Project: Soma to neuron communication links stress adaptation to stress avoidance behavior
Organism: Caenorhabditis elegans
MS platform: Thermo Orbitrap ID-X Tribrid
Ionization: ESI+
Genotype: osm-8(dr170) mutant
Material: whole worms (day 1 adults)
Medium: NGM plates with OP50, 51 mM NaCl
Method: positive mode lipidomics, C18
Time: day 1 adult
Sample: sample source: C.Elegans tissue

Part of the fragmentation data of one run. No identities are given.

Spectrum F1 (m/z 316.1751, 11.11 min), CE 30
-----
moz = 57.1077; y = 90
moz = 66.2084; y = 91
moz = 70.9452; y = 93
moz = 102.0912; y = 100
moz = 124.7737; y = 95
moz = 278.5616; y = 84
-----

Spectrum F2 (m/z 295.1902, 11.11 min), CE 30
-----
moz = 50.6167; y = 100
moz = 63.4775; y = 94
moz = 64.4119; y = 99
moz = 84.6431; y = 98
moz = 130.8497; y = 94
moz = 134.3371; y = 90
-----

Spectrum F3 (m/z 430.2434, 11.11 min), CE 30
-----
moz = 84.0088; y = 43
moz = 88.1120; y = 100
moz = 92.8693; y = 42
moz = 109.9595; y = 40
moz = 341.1783; y = 79
-----

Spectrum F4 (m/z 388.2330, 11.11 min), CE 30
-----
moz = 88.1120; y = 100
moz = 132.3727; y = 35
moz = 178.4537; y = 36
moz = 184.4501; y = 30
moz = 201.8722; y = 33
moz = 347.1141; y = 36
-----

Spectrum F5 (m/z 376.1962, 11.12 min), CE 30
-----
moz = 85.0876; y = 54
moz = 88.1119; y = 100
moz = 228.0314; y = 55
moz = 269.2143; y = 58
-----

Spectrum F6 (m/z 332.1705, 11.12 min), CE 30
-----
moz = 52.0762; y = 86
moz = 55.9595; y = 74
moz = 56.9904; y = 74
moz = 63.0393; y = 93
moz = 80.0032; y = 80
moz = 83.9426; y = 78
moz = 88.1120; y = 89
moz = 88.9852; y = 89
moz = 96.1287; y = 83
moz = 110.9613; y = 67
moz = 121.0785; y = 81
moz = 126.9121; y = 83
moz = 128.8422; y = 76
moz = 147.8952; y = 81
moz = 149.1617; y = 80
moz = 151.8635; y = 75
moz = 153.0745; y = 91
moz = 158.2025; y = 78
moz = 160.1716; y = 95
moz = 168.0340; y = 67
moz = 169.0869; y = 88
moz = 204.0970; y = 82
moz = 209.0494; y = 85
moz = 220.8433; y = 83
moz = 223.7710; y = 85
moz = 244.8506; y = 78
moz = 245.2214; y = 82
moz = 246.1689; y = 68
moz = 247.1362; y = 74
moz = 247.8408; y = 70
moz = 262.7899; y = 100
moz = 283.7567; y = 76
moz = 296.7556; y = 86
moz = 310.9814; y = 84
moz = 313.8450; y = 79
moz = 316.9471; y = 79
-----

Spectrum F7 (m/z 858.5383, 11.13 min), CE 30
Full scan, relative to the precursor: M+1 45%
-----
moz = 93.0621; y = 20
moz = 159.9324; y = 17
moz = 162.9551; y = 100
moz = 184.0744; y = 18
moz = 205.9876; y = 19
moz = 492.5031; y = 18
moz = 539.4296; y = 19
moz = 799.4667; y = 64
-----

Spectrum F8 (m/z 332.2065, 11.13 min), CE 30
-----
moz = 55.9205; y = 94
moz = 60.9491; y = 100
moz = 68.9718; y = 83
moz = 199.8965; y = 97
moz = 245.0401; y = 87
moz = 246.8137; y = 93
moz = 276.6953; y = 83
-----

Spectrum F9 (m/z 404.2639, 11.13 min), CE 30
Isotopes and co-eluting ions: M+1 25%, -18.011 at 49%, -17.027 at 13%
-----
moz = 74.0967; y = 43
moz = 88.1120; y = 100
moz = 97.0641; y = 52
moz = 317.3589; y = 43
moz = 348.3990; y = 52
-----

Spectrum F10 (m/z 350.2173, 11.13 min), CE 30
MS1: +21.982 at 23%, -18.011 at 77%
-----
moz = 52.9109; y = 99
moz = 54.0344; y = 99
moz = 60.5707; y = 100
-----

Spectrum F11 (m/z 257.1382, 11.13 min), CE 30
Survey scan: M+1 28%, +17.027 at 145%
-----
moz = 164.9448; y = 100
-----

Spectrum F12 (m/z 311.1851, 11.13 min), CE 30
-----
moz = 61.9409; y = 78
moz = 123.0800; y = 83
moz = 177.8728; y = 100
moz = 247.1117; y = 73
moz = 282.9194; y = 81
-----

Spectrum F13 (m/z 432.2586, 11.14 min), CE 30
-----
moz = 50.2065; y = 44
moz = 79.6249; y = 59
moz = 80.9394; y = 44
moz = 84.2099; y = 43
moz = 84.2482; y = 47
moz = 88.1123; y = 100
moz = 106.1118; y = 46
moz = 115.4525; y = 46
-----

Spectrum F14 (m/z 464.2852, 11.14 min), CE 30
-----
moz = 60.4366; y = 95
moz = 67.1516; y = 85
moz = 90.8096; y = 100
moz = 149.5218; y = 99
moz = 296.6454; y = 91
-----

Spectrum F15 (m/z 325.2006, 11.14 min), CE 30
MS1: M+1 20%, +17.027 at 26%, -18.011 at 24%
-----
moz = 51.5605; y = 66
moz = 61.2423; y = 75
moz = 109.1020; y = 80
moz = 121.0999; y = 100
-----

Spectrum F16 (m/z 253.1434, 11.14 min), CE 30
-----
moz = 60.7585; y = 75
moz = 62.7115; y = 100
moz = 81.2569; y = 83
moz = 88.0708; y = 82
moz = 101.3371; y = 91
moz = 101.5529; y = 91
moz = 121.9678; y = 75
-----

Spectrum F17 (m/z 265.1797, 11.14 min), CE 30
-----
moz = 58.0215; y = 100
moz = 93.2601; y = 85
moz = 136.2842; y = 99
moz = 180.1227; y = 80
moz = 254.1370; y = 84
-----

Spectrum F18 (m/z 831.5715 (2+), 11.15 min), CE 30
-----
moz = 166.6773; y = 10
moz = 177.0203; y = 9
moz = 184.0726; y = 100
moz = 244.3598; y = 10
moz = 470.1502; y = 10
moz = 524.3114; y = 12
moz = 615.5331; y = 20
moz = 647.5063; y = 11
moz = 648.5043; y = 78
moz = 659.5037; y = 29
moz = 660.5049; y = 11
moz = 772.4965; y = 30
moz = 783.4960; y = 21
moz = 831.5742; y = 30
moz = 842.5667; y = 18
moz = 843.5587; y = 14
moz = 1010.0459; y = 10
moz = 1121.5956; y = 10
-----

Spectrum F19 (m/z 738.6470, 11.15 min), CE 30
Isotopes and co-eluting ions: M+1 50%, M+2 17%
-----
moz = 86.0962; y = 3
moz = 157.1509; y = 2
moz = 184.0518; y = 3
moz = 184.0731; y = 100
moz = 270.8486; y = 2
moz = 295.2534; y = 2
-----

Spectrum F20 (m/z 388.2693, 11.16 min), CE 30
-----
moz = 52.1765; y = 25
moz = 75.2243; y = 21
moz = 88.1120; y = 100
moz = 178.9444; y = 22
-----

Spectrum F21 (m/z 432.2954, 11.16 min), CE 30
-----
moz = 75.0601; y = 30
moz = 88.1121; y = 100
moz = 177.0890; y = 26
moz = 417.3924; y = 29
-----

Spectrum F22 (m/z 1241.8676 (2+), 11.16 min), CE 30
-----
moz = 184.0726; y = 94
moz = 246.6192; y = 81
moz = 247.9586; y = 71
moz = 671.7101; y = 83
moz = 708.8550; y = 83
moz = 842.5621; y = 100
moz = 1326.7017; y = 76
-----

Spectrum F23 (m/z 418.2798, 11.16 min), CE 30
-----
moz = 59.0604; y = 30
moz = 88.1121; y = 100
moz = 133.0822; y = 30
moz = 203.8322; y = 33
moz = 332.1044; y = 38
-----

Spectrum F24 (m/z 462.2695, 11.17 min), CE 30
-----
moz = 59.0606; y = 65
moz = 64.9338; y = 53
moz = 88.1120; y = 80
moz = 91.1219; y = 50
moz = 102.1277; y = 100
moz = 266.0127; y = 55
moz = 342.2951; y = 52
moz = 418.1695; y = 58
moz = 453.9846; y = 50
-----

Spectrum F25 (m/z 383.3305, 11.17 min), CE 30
-----
moz = 88.1121; y = 26
moz = 123.0804; y = 25
moz = 229.9736; y = 20
moz = 383.3302; y = 100
-----

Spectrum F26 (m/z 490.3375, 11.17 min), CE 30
-----
moz = 59.0602; y = 31
moz = 88.1119; y = 100
moz = 161.9236; y = 32
moz = 184.8420; y = 31
moz = 225.0891; y = 27
moz = 337.3628; y = 27
-----

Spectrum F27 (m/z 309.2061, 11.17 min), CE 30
-----
moz = 50.1452; y = 100
moz = 51.2292; y = 85
moz = 55.4665; y = 84
moz = 56.0041; y = 79
moz = 108.6002; y = 85
moz = 146.8974; y = 74
-----

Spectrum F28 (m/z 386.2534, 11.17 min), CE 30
-----
moz = 57.5461; y = 26
moz = 68.7653; y = 26
moz = 80.7142; y = 29
moz = 88.1118; y = 100
moz = 89.3484; y = 27
moz = 109.0644; y = 35
moz = 374.5297; y = 32
-----

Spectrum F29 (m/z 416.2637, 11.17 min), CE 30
-----
moz = 82.3572; y = 32
moz = 88.1119; y = 100
moz = 94.7614; y = 38
moz = 119.0865; y = 43
moz = 135.7496; y = 31
moz = 164.4926; y = 35
moz = 232.5508; y = 38
-----

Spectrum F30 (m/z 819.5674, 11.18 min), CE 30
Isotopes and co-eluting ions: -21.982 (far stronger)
-----
moz = 86.0962; y = 4
moz = 124.9996; y = 2
moz = 146.9817; y = 3
moz = 184.0732; y = 100
moz = 636.5035; y = 3
moz = 760.4954; y = 1
-----
